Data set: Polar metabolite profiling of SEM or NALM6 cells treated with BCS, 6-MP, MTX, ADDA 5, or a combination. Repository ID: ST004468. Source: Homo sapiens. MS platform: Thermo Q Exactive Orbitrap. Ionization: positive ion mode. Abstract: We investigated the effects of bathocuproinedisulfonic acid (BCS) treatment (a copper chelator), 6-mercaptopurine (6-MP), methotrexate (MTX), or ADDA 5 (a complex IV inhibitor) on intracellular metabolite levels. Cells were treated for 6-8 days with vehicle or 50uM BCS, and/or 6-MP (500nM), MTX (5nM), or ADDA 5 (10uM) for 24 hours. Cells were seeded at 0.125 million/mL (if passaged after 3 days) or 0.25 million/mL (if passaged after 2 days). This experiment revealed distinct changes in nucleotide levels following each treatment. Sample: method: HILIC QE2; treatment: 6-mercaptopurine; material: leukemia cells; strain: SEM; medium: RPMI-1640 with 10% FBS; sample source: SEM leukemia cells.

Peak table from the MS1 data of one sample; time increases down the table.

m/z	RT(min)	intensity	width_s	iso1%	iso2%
281.113	3.01	1.8e5	32	-	-
173.035	3.01	1.5e5	12	-	-
840.642	3.01	1.3e5	9	-	-
312.115	3.01	1.3e5	24	-	-
268.129	3.04	5.7e5	31	-	-
190.061	3.04	4.1e5	19	-	-
253.104	3.04	3.1e5	121	-	-
210.087	3.04	2.3e5	24	-	-
128.051	3.04	2.2e5	12	-	-
664.456	3.04	2.0e5	98	-	-
164.143	3.04	1.8e5	57	-	-
248.077	3.04	1.6e5	21	-	-
72.044	3.04	1.6e5	19	-	-
298.139	3.04	1.1e5	25	-	-
355.063	3.06	8.5e5	18	25	-
157.035	3.06	3.6e5	13	-	-
546.079	3.06	2.0e5	18	-	-
223.071	3.06	1.6e5	43	-	-
782.602	3.06	1.4e5	9	-	-
156.079	3.06	1.3e5	7	-	-
289.055	3.09	3.4e5	21	-	-
239.079	3.09	2.3e5	10	-	-
342.047	3.09	1.9e5	21	-	-
207.124	3.09	1.8e5	21	-	-
409.015	3.09	1.7e5	15	-	-
152.082	3.09	1.5e5	27	-	-
84.044	3.09	1.3e5	16	-	-
323.033	3.11	5.6e5	22	-	-
80.021	3.11	4.1e5	15	-	-
134.081	3.11	3.0e5	16	-	-
450.096	3.11	2.3e5	34	-	-
351.065	3.11	2.1e5	28	-	-
238.119	3.11	1.4e5	38	-	-
129.075	3.14	7.7e5	12	-	-
291.090	3.14	6.9e5	16	-	-
269.077	3.14	5.5e5	30	-	-
211.071	3.14	5.4e5	34	-	-
180.113	3.14	4.0e5	18	-	-
120.048	3.14	3.6e5	15	-	-
324.064	3.14	3.5e5	49	-	-
